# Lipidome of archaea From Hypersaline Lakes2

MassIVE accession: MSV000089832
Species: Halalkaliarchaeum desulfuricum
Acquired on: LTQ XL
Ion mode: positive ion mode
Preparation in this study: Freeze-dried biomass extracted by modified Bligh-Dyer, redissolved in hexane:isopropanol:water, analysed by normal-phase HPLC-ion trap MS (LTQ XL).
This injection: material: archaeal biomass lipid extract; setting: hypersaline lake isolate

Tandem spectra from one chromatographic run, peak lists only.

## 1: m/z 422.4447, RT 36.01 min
'223.195','24'
'239.219','64'
'280.348','100'
'281.310','20'
'362.328','16'
'363.419','23'
'374.835','62'
'376.251','53'
'377.126','67'
'403.283','73'
'404.379','43'
'405.345','81'
'406.393','29'
'413.771','17'

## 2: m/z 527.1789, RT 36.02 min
'199.137','11'
'221.161','20'
'243.098','11'
'265.286','11'
'273.836','16'
'319.935','13'
'341.759','20'
'357.231','12'
'363.864','12'
'406.294','57'
'406.942','19'
'415.009','100'
'482.990','18'
'504.889','13'

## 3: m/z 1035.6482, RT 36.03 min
'309.200','64'
'313.374','70'
'357.286','42'
'397.353','55'
'441.410','37'
'485.460','36'
'529.317','34'
'573.361','31'
'617.364','33'
'727.630','24'
'811.639','100'
'947.762','88'
'991.702','66'
'992.800','24'

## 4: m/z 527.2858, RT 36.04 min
'177.114','14'
'221.270','27'
'251.905','19'
'265.251','11'
'319.708','11'
'341.968','27'
'357.378','12'
'363.875','13'
'386.044','12'
'414.976','100'
'415.982','13'
'482.916','14'
'504.855','14'
'518.322','13'

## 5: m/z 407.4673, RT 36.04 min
'360.382','100'
'362.434','3'
'389.248','1'

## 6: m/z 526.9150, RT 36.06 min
'133.095','16'
'177.103','17'
'221.191','29'
'251.811','36'
'265.318','17'
'273.716','19'
'341.923','44'
'357.334','18'
'363.662','18'
'406.312','84'
'407.029','23'
'414.735','100'
'415.487','41'
'504.866','18'

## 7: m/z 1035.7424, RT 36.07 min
'265.209','64'
'309.189','53'
'313.384','39'
'353.257','43'
'397.195','32'
'441.317','61'
'485.374','35'
'529.430','37'
'573.499','44'
'661.540','34'
'811.573','100'
'947.763','40'
'948.764','28'
'991.770','57'

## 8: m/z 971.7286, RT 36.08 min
'231.078','2'
'249.051','14'
'587.707','2'
'803.788','2'
'937.703','1'
'939.793','45'
'940.861','4'
'951.747','4'
'953.731','100'
'954.708','8'

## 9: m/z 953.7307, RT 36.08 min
'217.142','6'
'231.076','14'
'249.171','100'
'337.355','25'
'427.354','8'
'519.456','9'
'529.381','50'
'585.405','29'
'599.441','34'
'603.424','14'
'604.478','4'
'655.524','41'
'673.394','16'
'723.708','10'

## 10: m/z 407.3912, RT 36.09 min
'221.153','1'
'360.369','100'
'361.448','24'
'389.120','1'

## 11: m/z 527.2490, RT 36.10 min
'133.077','15'
'177.184','13'
'199.147','9'
'229.792','20'
'273.784','12'
'319.698','10'
'341.896','34'
'357.240','13'
'363.656','16'
'385.877','9'
'414.978','100'
'483.195','14'
'504.891','11'
'518.465','10'

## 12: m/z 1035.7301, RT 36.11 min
'265.312','78'
'309.247','75'
'313.354','69'
'353.352','51'
'357.336','100'
'397.271','54'
'441.379','57'
'529.325','47'
'573.372','53'
'617.384','43'
'811.717','78'
'904.830','40'
'947.773','56'
'991.656','63'

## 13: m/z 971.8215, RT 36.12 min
'231.150','3'
'249.093','16'
'587.707','2'
'803.813','3'
'937.802','2'
'939.708','42'
'940.756','9'
'951.831','4'
'953.699','100'
'954.755','18'

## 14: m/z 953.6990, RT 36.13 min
'217.102','5'
'231.137','20'
'249.147','100'
'253.213','6'
'407.486','18'
'491.386','4'
'529.353','42'
'585.367','22'
'599.376','33'
'603.408','16'
'655.464','39'
'656.499','7'
'673.516','14'
'723.665','6'

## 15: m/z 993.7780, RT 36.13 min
'271.017','81'
'289.053','15'
'457.472','17'
'745.873','57'
'746.939','31'
'825.796','97'
'826.822','44'
'881.875','43'
'882.908','24'
'961.865','100'
'962.948','42'
'975.925','64'
'976.935','28'
'991.760','51'

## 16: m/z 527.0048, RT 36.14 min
'177.142','20'
'221.219','30'
'229.776','24'
'251.726','21'
'265.272','15'
'319.700','14'
'341.959','36'
'357.303','16'
'363.727','14'
'406.464','100'
'414.817','92'
'415.481','34'
'483.069','15'
'505.076','20'

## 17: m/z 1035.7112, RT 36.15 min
'265.250','47'
'309.336','58'
'353.318','42'
'357.228','100'
'397.307','49'
'441.442','57'
'485.482','35'
'529.364','26'
'533.189','32'
'573.363','35'
'811.531','95'
'947.778','42'
'948.632','29'
'991.682','67'

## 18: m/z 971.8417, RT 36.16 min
'217.169','1'
'231.069','2'
'249.112','17'
'587.797','1'
'803.795','3'
'937.866','2'
'939.734','45'
'940.741','7'
'951.783','3'
'953.681','100'
'954.694','18'

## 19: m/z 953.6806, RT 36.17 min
'217.001','9'
'231.104','18'
'249.027','100'
'449.412','8'
'519.626','13'
'529.365','55'
'571.520','6'
'585.461','47'
'599.486','37'
'600.448','6'
'603.537','15'
'655.489','54'
'673.625','23'
'723.490','8'

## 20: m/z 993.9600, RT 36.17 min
'271.031','92'
'289.143','14'
'457.466','13'
'745.871','63'
'746.877','32'
'825.879','83'
'826.893','50'
'881.941','45'
'882.888','21'
'961.755','100'
'962.856','53'
'975.800','61'
'976.879','36'
'991.863','63'

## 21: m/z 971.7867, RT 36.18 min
'231.160','2'
'249.019','16'
'803.754','3'
'937.869','2'
'939.755','43'
'940.859','7'
'951.806','4'
'953.630','100'
'954.678','17'

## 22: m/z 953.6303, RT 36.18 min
'217.053','5'
'231.113','14'
'249.083','100'
'407.480','19'
'505.533','7'
'519.592','7'
'529.375','44'
'530.459','5'
'585.500','29'
'599.526','25'
'603.333','14'
'655.589','57'
'656.625','5'
'673.559','13'

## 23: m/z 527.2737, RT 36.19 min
'133.172','17'
'177.123','17'
'221.107','26'
'229.766','25'
'251.768','27'
'273.739','20'
'341.889','43'
'357.292','24'
'363.963','20'
'406.275','87'
'406.952','22'
'414.790','100'
'415.483','38'
'504.860','16'

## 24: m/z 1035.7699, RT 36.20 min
'265.224','45'
'309.320','56'
'313.288','55'
'353.245','44'
'357.352','100'
'397.403','46'
'441.443','57'
'485.389','55'
'529.327','42'
'573.435','64'
'617.539','59'
'811.648','85'
'947.794','57'
'991.840','58'

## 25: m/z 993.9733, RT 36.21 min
'271.098','83'
'457.497','15'
'745.882','61'
'746.903','31'
'825.910','90'
'826.907','49'
'881.903','41'
'882.935','29'
'961.828','100'
'962.776','51'
'975.205','12'
'975.838','45'
'976.880','35'
'991.890','61'

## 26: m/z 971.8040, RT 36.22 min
'231.010','3'
'249.024','18'
'803.756','3'
'937.650','2'
'939.740','45'
'940.781','10'
'951.693','5'
'953.807','100'
'954.782','17'

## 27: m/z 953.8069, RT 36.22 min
'216.983','9'
'231.147','13'
'249.088','100'
'337.411','24'
'407.497','21'
'449.401','7'
'505.527','8'
'519.516','7'
'529.446','48'
'585.419','35'
'599.471','43'
'603.481','14'
'655.638','45'
'673.356','13'

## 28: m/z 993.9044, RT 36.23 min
'271.135','81'
'289.079','16'
'527.549','13'
'745.961','58'
'746.961','28'
'825.883','92'
'826.892','47'
'881.759','42'
'882.864','27'
'961.858','100'
'962.859','42'
'975.827','58'
'976.832','30'
'991.844','46'

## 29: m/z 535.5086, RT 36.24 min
'251.844','1'
'273.866','2'
'295.791','2'
'317.825','1'
'342.054','3'
'363.758','2'
'386.225','3'
'406.438','2'
'415.033','11'
'518.359','2'
'519.250','1'
'527.012','100'
'527.630','44'
'528.521','2'

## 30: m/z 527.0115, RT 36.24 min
'177.136','12'
'221.275','21'
'229.814','16'
'251.729','18'
'265.284','11'
'273.869','12'
'319.901','12'
'341.902','28'
'357.308','13'
'363.895','16'
'406.455','69'
'414.982','100'
'482.896','9'
'505.158','13'

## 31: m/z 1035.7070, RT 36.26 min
'265.319','78'
'309.262','83'
'357.380','100'
'397.247','38'
'441.262','41'
'485.237','69'
'529.363','62'
'577.313','34'
'661.625','49'
'797.525','41'
'811.647','57'
'903.750','37'
'947.748','34'
'991.739','70'

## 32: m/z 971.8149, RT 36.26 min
'217.053','1'
'231.095','2'
'249.051','15'
'803.653','2'
'937.735','2'
'939.654','43'
'940.842','9'
'951.719','5'
'953.766','100'
'954.757','15'

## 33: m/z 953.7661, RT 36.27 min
'217.017','10'
'231.008','15'
'249.093','100'
'253.267','8'
'337.368','26'
'427.321','7'
'519.541','7'
'529.359','45'
'585.513','23'
'599.393','31'
'603.406','19'
'655.605','50'
'673.501','19'
'723.525','6'

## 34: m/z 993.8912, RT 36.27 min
'271.084','95'
'289.148','16'
'457.451','15'
'745.901','64'
'746.844','30'
'825.866','100'
'826.893','51'
'881.901','47'
'882.959','25'
'961.799','100'
'962.806','50'
'975.762','62'
'976.812','35'
'991.879','58'

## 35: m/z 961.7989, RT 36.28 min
'257.118','100'
'527.607','48'
'528.568','13'
'538.489','12'
'593.400','10'
'594.478','11'
'607.562','8'
'611.374','6'
'744.294','10'
'745.966','62'
'746.921','6'
'941.906','3'
'943.915','4'
'959.951','51'

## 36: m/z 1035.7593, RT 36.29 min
'309.288','63'
'313.378','83'
'353.428','54'
'357.380','100'
'397.361','65'
'441.299','83'
'529.290','51'
'573.383','56'
'621.332','67'
'661.578','52'
'811.530','100'
'947.717','75'
'948.716','56'
'991.698','69'

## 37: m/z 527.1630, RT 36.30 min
'221.232','26'
'229.755','20'
'243.151','14'
'265.265','11'
'273.768','16'
'313.378','15'
'320.011','13'
'341.684','25'
'357.310','11'
'363.939','20'
'385.850','12'
'406.451','76'
'415.015','100'
'483.036','16'

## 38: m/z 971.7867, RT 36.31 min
'231.123','3'
'249.012','18'
'803.820','3'
'937.652','2'
'939.735','45'
'940.775','12'
'951.716','4'
'953.757','100'
'954.776','23'

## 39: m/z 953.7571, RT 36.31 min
'216.975','9'
'231.100','18'
'248.994','100'
'505.534','8'
'519.609','10'
'529.347','57'
'530.330','8'
'585.385','35'
'599.410','39'
'603.458','22'
'641.442','7'
'655.553','54'
'656.581','9'
'673.419','22'

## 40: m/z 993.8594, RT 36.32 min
'271.004','82'
'289.153','16'
'457.432','13'
'745.834','56'
'746.807','31'
'825.870','91'
'826.894','47'
'881.850','46'
'882.951','27'
'961.843','100'
'962.830','47'
'975.826','50'
'976.889','28'
'991.823','51'

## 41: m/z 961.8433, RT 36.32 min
'257.160','83'
'258.052','8'
'457.316','19'
'527.426','53'
'593.633','10'
'663.733','9'
'682.453','9'
'744.801','5'
'745.946','97'
'747.040','20'
'807.673','10'
'808.868','11'
'881.981','16'
'959.939','100'

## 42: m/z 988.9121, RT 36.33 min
'270.971','68'
'643.655','46'
'741.887','39'
'777.978','58'
'821.810','76'
'851.600','30'
'957.868','37'
'958.844','50'
'968.909','85'
'969.879','52'
'970.771','57'
'971.819','100'
'972.732','34'
'986.999','73'

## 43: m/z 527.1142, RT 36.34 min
'133.138','15'
'177.184','10'
'221.257','23'
'229.827','12'
'265.240','14'
'273.792','14'
'313.255','11'
'319.990','16'
'341.703','24'
'357.256','13'
'363.899','15'
'406.441','68'
'414.995','100'
'505.092','14'

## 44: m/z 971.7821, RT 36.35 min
'231.088','2'
'249.137','16'
'803.753','2'
'937.832','1'
'939.695','42'
'940.748','8'
'951.739','4'
'953.712','100'
'954.696','17'

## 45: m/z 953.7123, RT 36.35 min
'217.061','8'
'231.066','18'
'249.030','100'
'357.429','6'
'407.478','14'
'427.504','7'
'449.475','6'
'505.313','6'
'529.258','48'
'585.372','29'
'599.440','38'
'603.487','20'
'655.532','41'
'673.532','17'

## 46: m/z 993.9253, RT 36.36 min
'271.071','91'
'289.051','14'
'457.505','17'
'745.919','66'
'746.933','37'
'825.791','93'
'826.848','48'
'881.892','44'
'882.864','33'
'961.864','100'
'962.893','57'
'975.906','60'
'976.947','36'
'991.805','53'

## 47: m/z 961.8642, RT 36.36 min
'257.051','58'
'457.443','42'
'527.483','44'
'537.509','14'
'607.542','5'
'663.411','11'
'728.794','4'
'745.924','50'
'747.149','7'
'808.149','5'
'836.795','9'
'882.054','4'
'943.921','5'
'959.855','100'

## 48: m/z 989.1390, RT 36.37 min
'270.969','93'
'523.507','31'
'643.459','32'
'741.815','58'
'742.831','28'
'819.743','29'
'821.790','61'
'822.948','29'
'955.867','44'
'957.820','57'
'968.960','52'
'969.833','92'
'971.684','100'
'986.895','92'

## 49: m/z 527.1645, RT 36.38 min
'221.281','25'
'251.785','20'
'265.154','12'
'273.847','14'
'313.169','14'
'319.855','11'
'341.803','31'
'357.207','16'
'363.892','16'
'407.679','10'
'415.001','100'
'415.899','11'
'483.144','14'
'505.058','13'

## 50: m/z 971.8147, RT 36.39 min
'217.117','1'
'231.077','2'
'249.154','14'
'803.733','3'
'937.819','2'
'939.798','42'
'940.867','9'
'951.769','4'
'953.737','100'
'954.689','19'

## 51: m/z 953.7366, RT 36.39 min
'231.175','19'
'249.184','100'
'337.356','21'
'407.466','25'
'427.448','7'
'519.609','10'
'529.386','51'
'585.427','24'
'599.535','37'
'603.350','14'
'655.594','55'
'656.550','6'
'673.389','20'
'723.699','6'

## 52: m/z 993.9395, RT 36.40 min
'271.008','83'
'289.057','13'
'457.430','19'
'745.781','56'
'746.822','22'
'825.878','94'
'826.866','40'
'881.932','40'
'882.984','28'
'961.774','100'
'962.792','47'
'975.844','50'
'976.851','31'
'991.836','57'

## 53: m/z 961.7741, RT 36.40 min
'257.012','55'
'295.128','4'
'527.378','8'
'593.235','11'
'607.524','3'
'663.521','15'
'745.912','68'
'746.875','34'
'747.919','15'
'808.800','8'
'882.920','5'
'959.893','100'

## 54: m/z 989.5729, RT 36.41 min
'271.116','66'
'457.426','20'
'643.499','40'
'741.848','43'
'742.921','30'
'743.841','18'
'821.775','73'
'957.757','70'
'958.878','22'
'970.666','40'
'971.779','76'
'972.886','19'
'987.127','29'
'987.837','100'

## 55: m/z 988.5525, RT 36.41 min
'271.047','89'
'457.368','28'
'643.482','45'
'741.872','71'
'821.363','63'
'822.045','81'
'877.952','89'
'957.176','28'
'957.928','100'
'968.432','70'
'969.613','78'
'970.795','34'
'971.794','76'
'986.870','53'

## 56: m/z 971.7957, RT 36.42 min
'231.091','2'
'248.978','16'
'803.651','3'
'859.654','1'
'937.805','2'
'939.781','44'
'940.845','8'
'951.704','5'
'953.735','100'
'954.706','20'

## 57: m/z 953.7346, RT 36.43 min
'231.106','12'
'249.087','100'
'357.433','4'
'389.440','5'
'519.607','8'
'529.437','39'
'585.325','16'
'599.401','30'
'600.434','5'
'603.410','14'
'604.244','3'
'655.483','30'
'673.435','14'
'723.734','3'

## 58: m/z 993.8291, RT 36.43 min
'271.035','85'
'289.163','17'
'457.439','15'
'745.853','57'
'746.940','34'
'825.772','100'
'826.828','46'
'881.924','46'
'882.941','22'
'961.793','94'
'962.894','47'
'975.910','55'
'976.889','28'
'991.865','56'

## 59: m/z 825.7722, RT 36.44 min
'457.540','20'
'527.655','9'
'528.427','2'
'727.117','2'
'743.605','2'
'745.916','100'
'746.922','41'
'747.661','2'
'808.649','2'
'823.765','31'

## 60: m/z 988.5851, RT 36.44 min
'271.082','47'
'457.424','28'
'523.377','35'
'643.596','25'
'741.975','82'
'819.744','21'
'821.731','83'
'877.884','24'
'957.851','100'
'968.867','50'
'969.755','33'
'970.723','25'
'971.847','98'
'986.891','42'
